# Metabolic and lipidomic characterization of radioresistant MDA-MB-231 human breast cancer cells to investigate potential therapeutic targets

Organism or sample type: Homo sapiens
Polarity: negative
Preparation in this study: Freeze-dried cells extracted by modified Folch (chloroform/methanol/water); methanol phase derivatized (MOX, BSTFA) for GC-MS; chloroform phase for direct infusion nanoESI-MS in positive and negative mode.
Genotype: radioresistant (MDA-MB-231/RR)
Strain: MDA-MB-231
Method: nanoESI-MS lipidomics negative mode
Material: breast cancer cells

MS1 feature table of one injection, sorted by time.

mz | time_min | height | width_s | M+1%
752.7 | 0.43 | 1.5e3 | 1 | -
1084.4 | 0.43 | 1.4e3 | 2 | -
641.2 | 0.43 | 3.0e3 | 2 | -
624.4 | 0.43 | 2.9e3 | 8 | -
621.2 | 0.43 | 2.1e3 | 4 | -
814.2 | 0.43 | 2.0e3 | 2 | -
1096.8 | 0.43 | 1.7e3 | 3 | -
1097.2 | 0.43 | 1.7e3 | 2 | -
772.6 | 0.43 | 1.7e3 | 5 | -
645.1 | 0.43 | 1.5e3 | 1 | -
580.9 | 0.43 | 3.5e3 | 6 | -
534.3 | 0.43 | 3.4e3 | 6 | -
838.6 | 0.43 | 2.9e3 | 4 | -
781.7 | 0.43 | 2.4e3 | 1 | 76
573.1 | 0.43 | 1.9e3 | 1 | -
813.7 | 0.43 | 1.8e3 | 2 | -
859.4 | 0.43 | 1.8e3 | 1 | -
663.3 | 0.43 | 1.5e3 | 1 | -
638.5 | 0.43 | 1.4e3 | 2 | -
793.0 | 0.43 | 1.4e3 | 1 | -
630.9 | 0.44 | 3.4e3 | 15 | -
774.5 | 0.44 | 3.4e3 | 5 | -
589.1 | 0.44 | 3.2e3 | 10 | -
716.6 | 0.44 | 2.8e3 | 5 | -
820.4 | 0.44 | 2.8e3 | 7 | -
1085.6 | 0.44 | 2.5e3 | 4 | -
862.6 | 0.44 | 2.4e3 | 4 | -
1065.0 | 0.44 | 2.3e3 | 1 | -
620.3 | 0.44 | 2.2e3 | 3 | -
1032.6 | 0.44 | 2.2e3 | 4 | -
622.6 | 0.44 | 2.2e3 | 1 | -
554.2 | 0.44 | 1.8e3 | 2 | -
757.2 | 0.44 | 1.7e3 | 3 | -
834.6 | 0.44 | 3.9e3 | 4 | -
766.6 | 0.44 | 3.6e3 | 5 | -
618.0 | 0.44 | 3.3e3 | 5 | -
591.0 | 0.44 | 3.1e3 | 1 | -
746.6 | 0.44 | 3.1e3 | 7 | -
1014.4 | 0.44 | 2.8e3 | 6 | 86
628.8 | 0.44 | 2.5e3 | 1 | -
1029.9 | 0.44 | 2.4e3 | 3 | -
867.6 | 0.44 | 2.3e3 | 1 | -
749.8 | 0.44 | 2.2e3 | 1 | -
1079.9 | 0.44 | 1.8e3 | 1 | -
840.5 | 0.44 | 1.7e3 | 2 | -
905.5 | 0.44 | 1.5e3 | 1 | -
750.5 | 0.44 | 3.4e3 | 5 | 58
1040.6 | 0.44 | 3.4e3 | 7 | -
579.7 | 0.44 | 3.4e3 | 1 | -
789.9 | 0.44 | 3.2e3 | 2 | -
766.8 | 0.44 | 2.7e3 | 1 | 70
648.2 | 0.44 | 2.6e3 | 7 | -
619.1 | 0.44 | 2.3e3 | 6 | 61
1070.5 | 0.44 | 2.2e3 | 1 | -
1055.6 | 0.44 | 1.9e3 | 7 | -
720.5 | 0.44 | 1.7e3 | 1 | -
1052.7 | 0.44 | 1.6e3 | 1 | -
803.4 | 0.44 | 1.5e3 | 1 | -
1083.3 | 0.44 | 1.5e3 | 1 | -
1014.0 | 0.44 | 1.4e3 | 1 | -
1014.6 | 0.44 | 3.1e3 | 5 | 78
888.6 | 0.44 | 2.9e3 | 6 | 66
1064.4 | 0.44 | 2.9e3 | 17 | -
1112.4 | 0.44 | 2.6e3 | 2 | -
627.2 | 0.44 | 2.6e3 | 10 | -
762.7 | 0.44 | 2.5e3 | 3 | -
816.4 | 0.44 | 2.4e3 | 6 | -
837.3 | 0.44 | 2.3e3 | 3 | -
776.8 | 0.44 | 2.1e3 | 1 | -
603.9 | 0.44 | 2.0e3 | 2 | -
1054.7 | 0.44 | 1.7e3 | 1 | -
775.5 | 0.45 | 3.7e3 | 3 | -
750.6 | 0.45 | 3.6e3 | 5 | 55
599.1 | 0.45 | 3.1e3 | 12 | -
626.1 | 0.45 | 3.1e3 | 6 | -
552.9 | 0.45 | 2.9e3 | 9 | -
1088.7 | 0.45 | 2.8e3 | 1 | -
624.0 | 0.45 | 2.8e3 | 12 | -
1037.1 | 0.45 | 2.5e3 | 4 | -
817.9 | 0.45 | 2.3e3 | 1 | -
742.6 | 0.45 | 2.1e3 | 1 | -
555.2 | 0.45 | 2.0e3 | 2 | -
874.4 | 0.45 | 1.9e3 | 4 | -
571.0 | 0.45 | 1.8e3 | 4 | -
1098.7 | 0.45 | 1.7e3 | 1 | -
1085.3 | 0.45 | 1.5e3 | 1 | -
547.7 | 0.45 | 1.5e3 | 1 | -
1072.5 | 0.45 | 1.3e3 | 1 | -
639.8 | 0.45 | 3.2e3 | 14 | -
600.5 | 0.45 | 3.1e3 | 3 | -
634.1 | 0.45 | 2.9e3 | 8 | -
833.8 | 0.45 | 2.7e3 | 3 | -
722.8 | 0.45 | 2.2e3 | 1 | -
1077.4 | 0.45 | 2.2e3 | 2 | 81
816.1 | 0.45 | 2.1e3 | 2 | -
779.5 | 0.45 | 1.8e3 | 1 | -
644.1 | 0.45 | 1.8e3 | 1 | -
772.6 | 0.45 | 1.6e3 | 1 | -
1060.4 | 0.45 | 2.9e3 | 4 | -
507.2 | 0.45 | 2.3e3 | 4 | -
862.8 | 0.45 | 2.1e3 | 2 | -
638.3 | 0.45 | 2.1e3 | 2 | -
655.3 | 0.45 | 1.9e3 | 2 | -
1057.2 | 0.45 | 1.7e3 | 2 | -
656.3 | 0.45 | 1.5e3 | 1 | -
606.2 | 0.45 | 3.8e3 | 6 | -
569.2 | 0.45 | 3.2e3 | 3 | -
622.1 | 0.45 | 2.4e3 | 19 | -
1030.5 | 0.45 | 2.0e3 | 5 | -
886.3 | 0.45 | 3.6e3 | 1 | -
540.1 | 0.45 | 3.1e3 | 4 | -
773.5 | 0.45 | 3.0e3 | 3 | -
774.7 | 0.45 | 2.5e3 | 3 | -
636.5 | 0.45 | 2.1e3 | 2 | -
1085.9 | 0.45 | 2.0e3 | 2 | -
618.7 | 0.45 | 1.9e3 | 1 | -
742.6 | 0.45 | 1.9e3 | 2 | -
1095.5 | 0.45 | 1.9e3 | 3 | -
849.6 | 0.45 | 1.9e3 | 1 | -
777.8 | 0.45 | 1.8e3 | 1 | -
734.3 | 0.45 | 1.7e3 | 1 | -
792.7 | 0.45 | 1.6e3 | 1 | -
620.6 | 0.45 | 1.6e3 | 3 | -
1076.3 | 0.45 | 1.5e3 | 2 | -
1045.6 | 0.45 | 1.3e3 | 1 | -
1067.2 | 0.46 | 3.5e3 | 7 | -
581.5 | 0.46 | 3.4e3 | 4 | -
782.1 | 0.46 | 2.3e3 | 1 | -
773.2 | 0.46 | 2.2e3 | 1 | -
817.5 | 0.46 | 2.2e3 | 4 | -
723.5 | 0.46 | 2.1e3 | 7 | -
913.6 | 0.46 | 2.0e3 | 3 | -
507.5 | 0.46 | 1.9e3 | 1 | -
1057.9 | 0.46 | 1.8e3 | 1 | -
1096.8 | 0.46 | 1.7e3 | 1 | -
781.7 | 0.46 | 1.7e3 | 2 | -
1093.0 | 0.46 | 1.6e3 | 2 | -
574.1 | 0.46 | 1.6e3 | 1 | -
1066.7 | 0.46 | 3.9e3 | 11 | -
589.3 | 0.46 | 3.6e3 | 3 | -
549.9 | 0.46 | 3.5e3 | 2 | -
1047.8 | 0.46 | 2.2e3 | 1 | -
1055.1 | 0.46 | 2.1e3 | 5 | -
659.7 | 0.46 | 1.9e3 | 1 | -
815.5 | 0.46 | 1.8e3 | 4 | -
751.7 | 0.46 | 1.7e3 | 1 | -
732.3 | 0.46 | 1.5e3 | 1 | -
832.4 | 0.46 | 3.2e3 | 2 | -
1041.0 | 0.46 | 2.9e3 | 4 | -
1062.8 | 0.46 | 2.9e3 | 2 | -
1059.4 | 0.46 | 2.8e3 | 14 | -
510.4 | 0.46 | 2.7e3 | 3 | -
778.4 | 0.46 | 2.4e3 | 3 | -
553.1 | 0.46 | 2.3e3 | 3 | -
1058.2 | 0.46 | 2.2e3 | 1 | -
1055.8 | 0.46 | 2.2e3 | 2 | -
830.7 | 0.46 | 2.2e3 | 7 | -
660.2 | 0.46 | 2.1e3 | 3 | -
1084.7 | 0.46 | 2.1e3 | 3 | -
1034.2 | 0.46 | 2.1e3 | 4 | -
873.5 | 0.46 | 2.0e3 | 2 | 88
506.9 | 0.46 | 1.8e3 | 2 | -
523.3 | 0.46 | 1.8e3 | 1 | -
871.3 | 0.46 | 1.7e3 | 2 | -
574.3 | 0.46 | 1.6e3 | 1 | -
616.7 | 0.46 | 3.0e3 | 3 | -
512.2 | 0.46 | 2.7e3 | 9 | -
745.8 | 0.46 | 2.5e3 | 3 | -
623.4 | 0.46 | 2.4e3 | 2 | -
1086.2 | 0.46 | 2.2e3 | 10 | -
762.9 | 0.46 | 2.1e3 | 2 | -
857.5 | 0.46 | 2.0e3 | 2 | -
637.6 | 0.46 | 1.9e3 | 2 | -
625.5 | 0.46 | 1.9e3 | 3 | -
1026.2 | 0.46 | 1.7e3 | 2 | -
555.1 | 0.46 | 1.6e3 | 5 | -
1071.5 | 0.46 | 1.5e3 | 1 | -
1046.1 | 0.46 | 1.5e3 | 1 | -
722.5 | 0.46 | 3.6e3 | 4 | -
591.0 | 0.46 | 3.3e3 | 1 | -
693.5 | 0.46 | 3.1e3 | 10 | -
626.0 | 0.46 | 2.7e3 | 4 | -
617.5 | 0.46 | 2.5e3 | 2 | -
601.9 | 0.46 | 2.4e3 | 6 | -
1080.7 | 0.46 | 2.3e3 | 2 | -
861.3 | 0.46 | 2.3e3 | 1 | -
622.5 | 0.46 | 2.2e3 | 2 | -
829.9 | 0.46 | 2.0e3 | 1 | -
1039.0 | 0.46 | 1.8e3 | 3 | -
876.4 | 0.46 | 1.8e3 | 2 | -
1046.9 | 0.46 | 1.7e3 | 2 | -
661.3 | 0.46 | 1.6e3 | 1 | -
819.5 | 0.47 | 3.9e3 | 8 | 60
598.5 | 0.47 | 2.9e3 | 3 | -
864.6 | 0.47 | 2.8e3 | 5 | -
791.4 | 0.47 | 2.6e3 | 7 | -
1090.6 | 0.47 | 2.6e3 | 3 | -
1069.3 | 0.47 | 2.5e3 | 7 | -
812.5 | 0.47 | 2.4e3 | 8 | -
638.1 | 0.47 | 2.2e3 | 3 | -
512.1 | 0.47 | 2.2e3 | 6 | -
1043.2 | 0.47 | 2.1e3 | 4 | 91
508.1 | 0.47 | 1.9e3 | 3 | -
837.7 | 0.47 | 1.9e3 | 2 | -
645.0 | 0.47 | 1.9e3 | 1 | -
522.9 | 0.47 | 1.6e3 | 1 | -
1115.9 | 0.47 | 1.6e3 | 1 | -
672.2 | 0.47 | 1.5e3 | 1 | -
777.4 | 0.47 | 1.5e3 | 1 | -
868.7 | 0.47 | 1.4e3 | 1 | -
810.6 | 0.47 | 3.7e3 | 3 | -
618.1 | 0.47 | 3.1e3 | 4 | -
659.2 | 0.47 | 2.4e3 | 4 | -
845.4 | 0.47 | 2.2e3 | 7 | -
813.9 | 0.47 | 2.1e3 | 1 | -
722.5 | 0.47 | 3.1e3 | 4 | -
833.2 | 0.47 | 2.6e3 | 1 | -
811.1 | 0.47 | 2.4e3 | 6 | -
1070.7 | 0.47 | 2.3e3 | 1 | -
658.2 | 0.47 | 2.1e3 | 5 | -
774.2 | 0.47 | 2.0e3 | 2 | -
1089.0 | 0.47 | 1.6e3 | 2 | -
1052.0 | 0.47 | 1.6e3 | 1 | -
633.1 | 0.47 | 3.0e3 | 4 | -
804.5 | 0.47 | 2.9e3 | 7 | -
1030.8 | 0.47 | 2.4e3 | 2 | -
1087.5 | 0.47 | 2.4e3 | 5 | -
887.2 | 0.47 | 2.2e3 | 1 | -
817.8 | 0.47 | 1.8e3 | 1 | -
732.2 | 0.47 | 1.8e3 | 1 | -
1058.8 | 0.47 | 1.6e3 | 1 | -
1073.6 | 0.47 | 1.6e3 | 1 | -
1077.7 | 0.47 | 1.4e3 | 1 | -
531.0 | 0.47 | 1.4e3 | 1 | -
595.7 | 0.48 | 3.9e3 | 3 | -
764.6 | 0.48 | 3.6e3 | 7 | -
865.4 | 0.48 | 2.9e3 | 9 | -
640.4 | 0.48 | 2.8e3 | 2 | -
509.6 | 0.48 | 2.7e3 | 1 | -
1069.1 | 0.48 | 2.7e3 | 8 | -
643.1 | 0.48 | 2.6e3 | 6 | -
605.1 | 0.48 | 2.5e3 | 3 | -
1054.1 | 0.48 | 2.3e3 | 2 | -
1032.7 | 0.48 | 2.2e3 | 2 | -
909.4 | 0.48 | 2.1e3 | 2 | -
803.5 | 0.48 | 2.0e3 | 1 | -
813.4 | 0.48 | 1.9e3 | 5 | -
1048.7 | 0.48 | 1.9e3 | 1 | -
1015.5 | 0.48 | 1.8e3 | 2 | 98
1035.9 | 0.48 | 1.6e3 | 3 | -
1090.8 | 0.48 | 1.6e3 | 1 | -
860.5 | 0.48 | 1.5e3 | 1 | -
1083.0 | 0.48 | 1.4e3 | 1 | -
758.5 | 0.48 | 3.7e3 | 1 | -
556.1 | 0.48 | 3.2e3 | 5 | -
626.4 | 0.48 | 3.1e3 | 3 | 65
641.0 | 0.48 | 2.8e3 | 2 | -
557.7 | 0.48 | 2.6e3 | 3 | -
1078.1 | 0.48 | 2.3e3 | 3 | -
1053.5 | 0.48 | 2.2e3 | 1 | -
1043.3 | 0.48 | 2.0e3 | 2 | -
857.7 | 0.48 | 1.9e3 | 1 | -
551.1 | 0.48 | 3.7e3 | 5 | -
552.2 | 0.48 | 3.5e3 | 9 | -
744.6 | 0.48 | 2.8e3 | 3 | -
604.3 | 0.48 | 2.3e3 | 3 | -
693.6 | 0.48 | 2.3e3 | 2 | -
628.0 | 0.48 | 2.1e3 | 3 | -
658.8 | 0.48 | 2.1e3 | 4 | -
484.3 | 0.48 | 2.1e3 | 5 | -
772.4 | 0.48 | 2.0e3 | 2 | -
554.2 | 0.48 | 1.9e3 | 2 | -
1074.8 | 0.48 | 1.7e3 | 1 | -
1035.4 | 0.48 | 1.7e3 | 2 | -
1078.7 | 0.48 | 1.6e3 | 2 | -
1041.6 | 0.48 | 2.9e3 | 5 | -
1070.5 | 0.48 | 2.3e3 | 3 | -
845.6 | 0.48 | 2.3e3 | 3 | -
884.5 | 0.48 | 2.1e3 | 9 | -
654.1 | 0.48 | 2.0e3 | 3 | -
1056.5 | 0.48 | 2.0e3 | 2 | -
732.4 | 0.48 | 2.0e3 | 2 | -
629.2 | 0.48 | 1.7e3 | 1 | -
766.1 | 0.48 | 1.7e3 | 1 | -
1066.0 | 0.48 | 3.5e3 | 7 | -
1030.5 | 0.48 | 3.0e3 | 3 | -
751.5 | 0.48 | 2.8e3 | 3 | -
746.6 | 0.48 | 2.5e3 | 8 | -
717.6 | 0.48 | 2.4e3 | 3 | -
842.4 | 0.48 | 2.3e3 | 2 | -
1069.9 | 0.48 | 2.2e3 | 2 | -
866.5 | 0.48 | 2.0e3 | 1 | -
650.1 | 0.48 | 1.9e3 | 2 | -
1034.9 | 0.48 | 1.9e3 | 1 | -
1100.0 | 0.48 | 1.5e3 | 1 | -
732.0 | 0.48 | 1.5e3 | 2 | -
522.3 | 0.48 | 1.2e3 | 1 | -
762.1 | 0.49 | 3.5e3 | 3 | -
594.8 | 0.49 | 3.2e3 | 1 | -
591.0 | 0.49 | 3.0e3 | 3 | -
638.8 | 0.49 | 2.6e3 | 4 | -
600.9 | 0.49 | 2.3e3 | 4 | -
746.8 | 0.49 | 2.2e3 | 1 | -
1037.1 | 0.49 | 1.9e3 | 2 | -
1085.2 | 0.49 | 1.8e3 | 1 | 93
884.6 | 0.49 | 1.6e3 | 1 | -
743.6 | 0.49 | 1.5e3 | 2 | -
573.8 | 0.49 | 1.3e3 | 1 | -
810.5 | 0.49 | 3.4e3 | 3 | -
1064.4 | 0.49 | 3.0e3 | 16 | -
1028.2 | 0.49 | 2.3e3 | 3 | -
821.6 | 0.49 | 2.1e3 | 3 | -
720.6 | 0.49 | 2.1e3 | 6 | -
1070.3 | 0.49 | 2.1e3 | 3 | -
1081.1 | 0.49 | 1.8e3 | 1 | -
1027.6 | 0.49 | 1.8e3 | 1 | -
601.7 | 0.49 | 1.7e3 | 2 | -
1030.0 | 0.49 | 1.6e3 | 2 | -
624.1 | 0.49 | 3.7e3 | 8 | -
792.5 | 0.49 | 2.9e3 | 8 | 61
1038.1 | 0.49 | 2.8e3 | 9 | -
1042.8 | 0.49 | 2.8e3 | 3 | -
553.0 | 0.49 | 2.2e3 | 2 | -
1095.6 | 0.49 | 1.8e3 | 2 | -
794.4 | 0.49 | 1.6e3 | 1 | -
1074.9 | 0.49 | 1.5e3 | 2 | -
795.5 | 0.49 | 1.5e3 | 1 | -
598.0 | 0.49 | 3.9e3 | 3 | -
639.2 | 0.49 | 3.4e3 | 4 | -
721.6 | 0.49 | 3.3e3 | 6 | -
625.9 | 0.49 | 3.2e3 | 9 | -
1038.5 | 0.49 | 3.0e3 | 7 | -
621.7 | 0.49 | 2.9e3 | 4 | -
615.0 | 0.49 | 2.8e3 | 5 | -
1012.8 | 0.49 | 2.6e3 | 3 | -
576.6 | 0.49 | 2.5e3 | 2 | -
623.0 | 0.49 | 2.3e3 | 2 | -
604.9 | 0.49 | 2.3e3 | 8 | -
1036.3 | 0.49 | 1.5e3 | 2 | -
757.8 | 0.49 | 3.9e3 | 9 | -
776.5 | 0.49 | 3.2e3 | 2 | -
1053.1 | 0.49 | 2.1e3 | 1 | 87
637.1 | 0.49 | 2.1e3 | 5 | -
1091.2 | 0.49 | 2.1e3 | 3 | -
1089.6 | 0.49 | 2.0e3 | 3 | -
1086.7 | 0.49 | 2.0e3 | 2 | -
867.5 | 0.49 | 2.0e3 | 4 | -
708.4 | 0.49 | 2.0e3 | 2 | -
1030.9 | 0.49 | 1.9e3 | 1 | -
1074.4 | 0.49 | 1.8e3 | 1 | -
621.3 | 0.49 | 1.8e3 | 1 | -
511.7 | 0.49 | 1.6e3 | 1 | -
1015.0 | 0.49 | 1.6e3 | 1 | -
813.7 | 0.49 | 1.6e3 | 2 | -
836.6 | 0.50 | 3.5e3 | 3 | -
864.6 | 0.50 | 3.4e3 | 6 | 87
1012.4 | 0.50 | 2.9e3 | 1 | 60
883.6 | 0.50 | 2.9e3 | 3 | 58
510.1 | 0.50 | 2.5e3 | 3 | -
816.6 | 0.50 | 2.1e3 | 1 | -
1071.0 | 0.50 | 2.0e3 | 2 | -
625.1 | 0.50 | 1.9e3 | 2 | -
802.3 | 0.50 | 1.9e3 | 1 | -
1112.4 | 0.50 | 1.8e3 | 1 | -
533.4 | 0.50 | 1.7e3 | 1 | -
802.6 | 0.50 | 1.5e3 | 3 | -
834.7 | 0.50 | 3.4e3 | 3 | -
628.9 | 0.50 | 2.2e3 | 1 | -
840.4 | 0.50 | 2.1e3 | 3 | -
812.1 | 0.50 | 2.1e3 | 4 | -
1088.1 | 0.50 | 1.7e3 | 1 | -
635.7 | 0.50 | 1.6e3 | 2 | -
636.4 | 0.50 | 1.5e3 | 1 | -
658.4 | 0.50 | 1.4e3 | 1 | -
550.0 | 0.50 | 3.9e3 | 2 | -
861.6 | 0.50 | 3.8e3 | 9 | -
773.6 | 0.50 | 3.0e3 | 18 | -
1067.7 | 0.50 | 2.9e3 | 2 | -
1015.5 | 0.50 | 2.1e3 | 2 | -
1056.4 | 0.50 | 2.0e3 | 7 | -
1096.6 | 0.50 | 1.9e3 | 4 | -
1058.7 | 0.50 | 2.5e3 | 6 | -
763.4 | 0.50 | 2.3e3 | 6 | -
757.4 | 0.50 | 2.3e3 | 1 | -
643.9 | 0.50 | 2.2e3 | 3 | -
637.4 | 0.50 | 2.0e3 | 1 | -
1092.4 | 0.50 | 1.6e3 | 3 | -
874.7 | 0.50 | 1.6e3 | 1 | -
592.6 | 0.51 | 3.3e3 | 4 | -
1065.6 | 0.51 | 3.0e3 | 6 | -
618.2 | 0.51 | 2.9e3 | 5 | -
777.4 | 0.51 | 2.7e3 | 2 | -
510.1 | 0.51 | 2.7e3 | 11 | -
757.6 | 0.51 | 2.5e3 | 1 | -
1084.7 | 0.51 | 2.3e3 | 1 | 94
602.2 | 0.51 | 1.8e3 | 2 | -
1055.0 | 0.51 | 1.6e3 | 1 | -
1066.8 | 0.51 | 3.7e3 | 13 | -
1088.3 | 0.51 | 3.2e3 | 12 | -
628.2 | 0.51 | 2.8e3 | 8 | 59
